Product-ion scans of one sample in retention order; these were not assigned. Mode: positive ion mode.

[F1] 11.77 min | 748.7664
{"ions": [[271.8202, 9], [320.0911, 5], [344.0584, 5], [346.0530, 6], [353.0223, 5], [387.9070, 4], [404.8988, 4], [413.9895, 5], [461.9900, 14], [509.1331, 5], [510.0739, 100], [511.0490, 50], [512.0626, 15], [570.4155, 38], [591.4017, 14], [674.3465, 5], [675.3628, 4], [700.3455, 8], [700.5483, 5], [720.0850, 4], [729.4908, 15], [730.4556, 9]]}

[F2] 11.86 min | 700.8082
{"ions": [[282.1688, 6], [400.2234, 3], [599.1793, 3], [646.3556, 3], [664.5234, 9], [665.5948, 16], [681.5831, 4], [682.5975, 100], [683.5471, 41], [684.5641, 9]]}

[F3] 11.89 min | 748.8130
{"ions": [[279.0492, 14], [283.9594, 11], [314.7405, 16], [318.1399, 16], [320.0099, 22], [456.9906, 12], [461.8567, 17], [509.6163, 14], [509.9737, 33], [510.1314, 21], [524.9593, 10], [532.9133, 11], [552.4728, 14], [554.3978, 12], [570.4144, 100], [588.3606, 55], [675.3975, 13], [692.1772, 14], [700.4180, 18], [709.2673, 26], [729.3840, 18], [732.2570, 11]]}

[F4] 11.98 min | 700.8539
{"ions": [[347.0664, 3], [646.5789, 6], [664.5346, 10], [665.5736, 5], [681.7686, 4], [682.6169, 100], [683.5615, 33], [684.5081, 9], [684.7841, 5]]}

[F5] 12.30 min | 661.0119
{"ions": [[217.0219, 11], [267.8975, 12], [352.0847, 27], [353.0219, 9], [376.1466, 23], [379.0973, 33], [380.1422, 100], [380.3639, 17], [381.1447, 44], [382.1156, 47], [404.2098, 15], [529.2466, 16], [547.1788, 17], [549.2094, 11], [573.3344, 15], [577.1536, 21], [578.7094, 14], [579.3972, 11], [614.1684, 22], [617.3031, 19], [642.2407, 13], [643.1786, 11]]}

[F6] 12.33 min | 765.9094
{"ions": [[355.0324, 77], [377.1115, 41], [427.0221, 65], [433.0462, 51], [451.0189, 56], [453.1922, 98], [454.1264, 91], [484.2234, 60], [509.1702, 100], [510.2885, 52], [513.2180, 44], [593.2945, 40], [609.1841, 61], [623.4108, 42], [625.4714, 50], [666.4281, 44], [673.4604, 37], [684.4281, 40], [709.6473, 45], [721.4006, 62], [746.5093, 39], [748.4760, 86]]}

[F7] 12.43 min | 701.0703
{"ions": [[282.1611, 6], [618.9498, 3], [634.5486, 3], [664.5830, 12], [665.3046, 3], [665.5609, 6], [681.6572, 6], [682.6028, 100], [683.5753, 68], [684.5272, 8]]}

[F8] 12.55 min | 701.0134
{"ions": [[282.0913, 8], [646.5690, 3], [664.6109, 18], [665.4553, 5], [681.6099, 4], [682.6252, 100], [683.5844, 46], [684.6014, 10]]}

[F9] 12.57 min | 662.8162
{"ions": [[220.8971, 3], [378.1277, 4], [380.1411, 100], [381.1478, 36], [382.1599, 8], [481.2935, 5], [494.9965, 3], [551.2368, 11], [552.7728, 4], [607.2672, 9], [608.2235, 8], [609.4042, 3], [646.5203, 4], [661.2693, 8]]}

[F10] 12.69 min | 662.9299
{"ions": [[282.9905, 19], [336.1155, 9], [346.1466, 9], [364.2407, 12], [380.0731, 100], [381.0947, 38], [395.0531, 10], [405.3344, 11], [494.9615, 14], [544.3652, 8], [550.2719, 13], [551.1552, 51], [552.1974, 33], [575.5001, 9], [580.4904, 8], [605.3979, 8], [606.9934, 9], [607.2698, 29], [607.3710, 8], [643.3576, 8], [655.1730, 9], [661.4102, 44]]}

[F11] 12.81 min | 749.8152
{"ions": [[341.1833, 56], [370.9275, 19], [390.9915, 13], [393.2972, 18], [425.1211, 21], [568.2831, 27], [569.1606, 39], [570.2966, 27], [571.2820, 12], [600.3030, 14], [610.3968, 14], [625.3345, 15], [650.3788, 12], [688.3238, 19], [709.2994, 100], [710.2850, 13], [721.3398, 35], [723.5309, 15], [729.5530, 16], [730.4503, 12], [731.1470, 17], [732.3726, 41]]}

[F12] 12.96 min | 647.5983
{"ions": [[234.8376, 7], [290.8267, 10], [328.9244, 8], [346.8693, 25], [347.0664, 7], [385.0701, 49], [385.9735, 6], [403.0359, 7], [408.0853, 5], [422.9098, 6], [441.0766, 100], [442.0406, 11], [479.1612, 12], [535.0611, 4], [548.3966, 4], [564.9285, 5], [591.2349, 53], [592.2930, 9], [593.3004, 11], [613.4122, 7], [627.8403, 4], [629.4630, 5]]}

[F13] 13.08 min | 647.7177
{"ions": [[189.0218, 4], [234.8676, 14], [290.8450, 12], [311.0403, 9], [328.9052, 16], [330.1460, 8], [335.0219, 4], [346.9606, 14], [367.0969, 6], [385.0594, 34], [385.9059, 5], [402.7789, 6], [403.0520, 8], [441.1048, 100], [442.1641, 23], [443.0757, 5], [491.1468, 4], [536.3491, 5], [563.3344, 5], [591.3069, 45], [592.3070, 14], [592.5623, 6]]}

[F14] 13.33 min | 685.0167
{"ions": [[282.0551, 5], [630.4966, 3], [648.5818, 10], [666.5767, 100], [667.6010, 37], [668.6458, 13]]}

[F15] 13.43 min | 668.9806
{"ions": [[283.1534, 94], [284.1276, 14], [311.1411, 100], [312.1598, 18], [313.1668, 5], [332.9906, 4], [358.0774, 4]]}

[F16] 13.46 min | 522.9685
{"ions": [[268.0527, 5], [270.2399, 81], [270.7173, 6], [271.2124, 15], [298.2103, 100], [299.3360, 11], [507.1780, 8]]}

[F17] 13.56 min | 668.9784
{"ions": [[283.1783, 75], [311.0266, 27], [311.2531, 100], [318.0529, 19], [333.0531, 18], [352.2405, 18], [384.1779, 28], [388.8966, 17], [391.0532, 19], [503.2096, 19], [521.2405, 19], [553.3345, 25], [578.1785, 33], [585.2616, 32], [622.3347, 26], [624.3055, 31], [633.1786, 53], [649.7409, 26], [650.5219, 28], [651.2717, 61], [652.5135, 18], [667.2405, 20]]}

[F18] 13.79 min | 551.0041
{"ions": [[176.9268, 3], [265.1782, 12], [295.0516, 4], [298.1621, 100], [299.2395, 45], [370.9595, 5], [534.3962, 5]]}

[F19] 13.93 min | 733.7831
{"ions": [[274.1288, 45], [275.0651, 24], [275.2107, 18], [280.1473, 15], [311.1144, 14], [340.1317, 17], [367.2149, 27], [392.0225, 38], [475.9908, 21], [509.2099, 18], [516.2020, 60], [522.3029, 18], [553.9285, 20], [554.3727, 79], [554.7408, 22], [556.3883, 18], [593.3402, 23], [594.2719, 22], [687.4595, 24], [690.3359, 18], [699.2714, 16], [733.7897, 100]]}

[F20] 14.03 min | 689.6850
{"ions": [[210.9904, 67], [265.0533, 30], [304.8970, 42], [369.0532, 84], [410.1789, 75], [435.1142, 20], [497.1772, 21], [502.3029, 63], [507.2086, 41], [517.2887, 49], [544.0830, 24], [559.3928, 47], [569.9649, 31], [576.2404, 50], [589.1521, 56], [610.2094, 90], [629.7409, 22], [642.1468, 28], [652.2075, 66], [672.8347, 97], [673.3667, 43], [676.3347, 100]]}

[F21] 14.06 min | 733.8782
{"ions": [[274.9283, 48], [296.8719, 73], [311.0532, 46], [331.1481, 100], [392.1469, 36], [410.1468, 53], [440.9589, 43], [451.0540, 42], [480.1852, 34], [501.1151, 29], [501.8341, 39], [506.0535, 54], [540.1158, 89], [550.3336, 42], [554.3736, 75], [572.5557, 55], [655.3965, 36], [660.2728, 50], [699.3965, 41], [715.3176, 43], [717.4185, 97], [717.5538, 68]]}

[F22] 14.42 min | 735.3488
{"ions": [[385.0364, 38], [386.0233, 31], [501.1586, 84], [502.1140, 72], [502.2761, 28], [503.2236, 31], [519.1979, 65], [519.8606, 18], [520.1569, 51], [521.1151, 12], [521.6190, 13], [535.0018, 16], [636.3571, 13], [637.3931, 14], [647.8658, 15], [652.9861, 22], [653.4792, 29], [653.7849, 17], [654.2803, 100], [655.0276, 15], [655.3405, 44], [733.4664, 35]]}

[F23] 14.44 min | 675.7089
{"ions": [[254.2405, 10], [368.1148, 12], [388.9025, 9], [389.1180, 19], [390.9308, 16], [391.8340, 11], [418.9064, 32], [461.0645, 19], [474.1802, 22], [490.2101, 17], [541.1920, 83], [542.2090, 9], [555.4910, 17], [562.2732, 11], [574.2719, 11], [593.3345, 9], [615.4259, 10], [617.2704, 10], [619.3657, 15], [647.3967, 22], [657.4525, 100], [658.2745, 30]]}

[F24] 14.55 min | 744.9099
{"ions": [[607.3115, 14], [608.2917, 8], [663.3735, 100], [664.3441, 42], [665.4123, 11]]}

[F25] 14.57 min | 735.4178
{"ions": [[268.8035, 7], [278.9586, 5], [412.0526, 6], [414.0843, 9], [474.1154, 18], [520.1478, 3], [520.3523, 6], [521.3381, 4], [525.2828, 7], [533.7107, 16], [534.2084, 7], [579.3654, 8], [603.5211, 3], [636.1470, 17], [653.9284, 9], [654.3179, 100], [655.4330, 8], [664.2836, 5], [733.4745, 61]]}

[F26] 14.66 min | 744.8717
{"ions": [[607.3351, 15], [608.2904, 3], [663.3671, 100], [664.3414, 43], [664.4932, 7], [665.3118, 10]]}

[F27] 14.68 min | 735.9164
{"ions": [[533.2339, 3], [652.9477, 6], [653.3524, 56], [653.9613, 10], [654.3306, 100], [655.2598, 20], [656.1988, 3]]}

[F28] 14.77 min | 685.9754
{"ions": [[273.9280, 20], [330.9271, 15], [495.3643, 19], [510.0220, 23], [513.1158, 82], [547.2094, 84], [629.3977, 8], [630.2391, 17], [639.3976, 100], [667.2746, 36], [670.4272, 11], [684.1805, 34]]}

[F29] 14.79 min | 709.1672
{"ions": [[607.3087, 20], [608.2971, 13], [609.3168, 3], [663.4173, 100], [664.3687, 44], [665.3097, 6]]}

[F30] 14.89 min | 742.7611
{"ions": [[607.2367, 12], [608.2985, 10], [663.3699, 100], [664.3804, 39], [665.4131, 5]]}

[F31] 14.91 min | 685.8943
{"ions": [[299.7507, 32], [313.1780, 33], [372.9907, 100], [429.1141, 18], [514.3028, 32], [514.9897, 24], [577.3019, 22], [603.3768, 56], [605.2131, 5], [616.3687, 80], [616.5286, 13], [617.3973, 41], [619.4277, 70], [629.2392, 25], [654.1170, 40], [666.3655, 34], [666.6559, 15], [667.3961, 29], [668.4543, 14]]}

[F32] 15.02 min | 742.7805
{"ions": [[551.2026, 4], [607.2885, 14], [608.3607, 8], [663.3818, 100], [664.3776, 45], [665.3539, 5]]}

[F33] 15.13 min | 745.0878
{"ions": [[242.7410, 5], [489.2902, 3], [567.3655, 7], [607.2349, 5], [608.3184, 10], [661.4572, 3], [663.3276, 24], [664.3777, 100], [665.3121, 26], [665.6566, 5], [666.4426, 6], [666.8477, 4], [684.4291, 3], [697.9008, 4], [699.3657, 4], [725.2966, 3]]}

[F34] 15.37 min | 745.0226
{"ions": [[447.0042, 6], [463.0772, 11], [484.2094, 10], [608.2218, 17], [617.2719, 4], [663.2806, 27], [664.4035, 100], [665.3465, 23], [666.5860, 13], [699.3044, 8], [701.5242, 6], [728.7117, 5], [743.4897, 4]]}

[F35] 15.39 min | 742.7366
{"ions": [[552.0988, 6], [603.4034, 4], [607.3158, 15], [608.2132, 13], [640.7408, 7], [655.1781, 5], [660.3971, 5], [663.3738, 100], [664.3048, 26], [664.4709, 8], [665.2969, 5], [705.4587, 3]]}

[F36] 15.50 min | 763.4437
{"ions": [[281.1155, 32], [352.0530, 29], [413.3109, 100], [462.9598, 36], [477.2717, 20], [529.1467, 27], [531.2672, 36], [544.2097, 30], [562.1787, 56], [607.3027, 19], [615.1779, 24], [621.4040, 31], [646.5533, 29], [681.3946, 43], [681.7643, 46], [683.2825, 55], [715.3350, 25], [718.4044, 94], [719.4904, 66], [720.4593, 21], [745.5224, 28], [746.6470, 51]]}

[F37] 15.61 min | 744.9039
{"ions": [[394.9903, 7], [473.0220, 6], [543.3214, 17], [547.0531, 6], [602.5231, 12], [603.5563, 10], [607.3098, 17], [607.4797, 10], [608.2634, 30], [609.3042, 17], [617.2715, 4], [639.2716, 5], [660.1790, 26], [663.2537, 17], [664.3922, 100], [665.2466, 16], [677.4595, 5], [678.6465, 6], [685.4592, 12], [701.4908, 10], [726.2415, 11], [728.8972, 12]]}

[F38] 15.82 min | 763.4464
{"ions": [[543.3157, 3], [562.1589, 6], [681.3777, 40], [682.3262, 100], [682.9997, 3], [683.3102, 17], [683.4725, 4], [758.5139, 3]]}

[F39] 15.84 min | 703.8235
{"ions": [[264.9847, 32], [286.8815, 38], [293.0531, 67], [381.0842, 23], [386.8653, 20], [418.1165, 25], [418.9851, 100], [419.9908, 62], [452.0780, 45], [455.1467, 23], [503.3058, 18], [518.2094, 26], [569.2257, 78], [570.3130, 20], [573.2411, 27], [601.4270, 38], [620.0840, 20], [621.2115, 30], [621.3994, 59], [623.1776, 22], [635.3279, 54], [656.5842, 55]]}

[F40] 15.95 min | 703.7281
{"ions": [[213.8969, 24], [250.9910, 12], [262.9503, 12], [287.0170, 4], [349.0489, 5], [383.0846, 9], [402.1145, 7], [421.0219, 20], [439.0490, 4], [441.8970, 13], [531.3970, 9], [552.2151, 14], [569.2627, 100], [577.3538, 52], [620.6156, 15], [635.4903, 11], [656.4902, 30], [672.3658, 24], [672.6566, 9], [673.4967, 22], [673.6476, 12], [686.5847, 8]]}

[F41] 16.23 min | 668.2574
{"ions": [[462.9595, 3], [586.3778, 30], [587.3553, 100], [588.3046, 19], [588.6293, 3]]}

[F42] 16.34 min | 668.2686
{"ions": [[271.0791, 6], [505.9594, 21], [531.1473, 22], [583.5220, 24], [586.1776, 12], [587.0807, 44], [587.3774, 49], [588.3323, 100], [632.5206, 20], [649.4283, 65]]}

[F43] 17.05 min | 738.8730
{"ions": [[259.1888, 23], [260.1229, 14], [276.1232, 37], [277.1679, 11], [300.1622, 17], [310.1211, 4], [396.1444, 12], [475.0218, 3], [546.3886, 5], [557.5797, 4], [558.3965, 100], [559.4514, 44], [560.5690, 22], [561.4443, 6], [576.5001, 49], [577.4661, 15], [578.5555, 3], [597.2724, 4], [599.4247, 5]]}

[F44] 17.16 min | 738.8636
{"ions": [[259.0877, 18], [260.0707, 5], [276.1438, 43], [277.1474, 12], [294.0384, 6], [300.0721, 11], [396.1335, 4], [558.4639, 100], [559.4774, 39], [560.4409, 25], [561.4904, 4], [576.0295, 4], [576.4324, 34], [577.4326, 18], [599.4470, 12], [693.1780, 3]]}

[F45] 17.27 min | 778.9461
{"ions": [[261.0218, 7], [314.9281, 11], [377.0842, 15], [442.1148, 8], [463.1465, 7], [496.1167, 100], [510.2407, 13], [524.1469, 15], [525.1815, 9], [598.4081, 6], [598.6332, 16], [599.4887, 20], [600.3307, 37], [616.4036, 43], [616.6980, 23], [617.3030, 9], [617.5261, 13], [618.4294, 28], [759.4060, 25], [760.6341, 21], [762.9597, 7], [770.6157, 16]]}

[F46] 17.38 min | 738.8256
{"ions": [[255.0220, 8], [259.0299, 13], [276.0621, 34], [276.9966, 8], [277.1752, 6], [300.0885, 11], [301.1490, 5], [337.9592, 4], [342.0233, 6], [396.1418, 15], [478.1486, 3], [540.4551, 4], [546.4592, 7], [558.4353, 100], [559.3989, 49], [560.4373, 17], [560.5968, 4], [575.3252, 12], [576.2753, 15], [576.5791, 16], [577.3829, 19], [599.4192, 8]]}

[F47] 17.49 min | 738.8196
{"ions": [[259.1649, 38], [276.0681, 21], [276.2735, 13], [277.1124, 12], [300.0733, 14], [340.1647, 7], [396.1470, 12], [539.3369, 6], [558.4689, 100], [559.4849, 33], [560.4659, 9], [560.6619, 6], [561.4913, 4], [575.4285, 9], [576.4883, 25], [577.3431, 7], [599.5994, 11], [641.2093, 17], [656.3659, 6], [701.0846, 6], [721.3483, 10], [722.5534, 5]]}

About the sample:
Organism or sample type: Fungi
Instrument: amaZon X
Preparation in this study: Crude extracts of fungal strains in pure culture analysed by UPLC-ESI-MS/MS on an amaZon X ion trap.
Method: UPLC-ESI-MS/MS, amaZon X
Material: crude extract of pure fungal culture
Setting: root endosphere isolate
Title: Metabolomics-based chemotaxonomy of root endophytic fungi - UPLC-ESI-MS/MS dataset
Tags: Endophytes, Fungi
MassIVE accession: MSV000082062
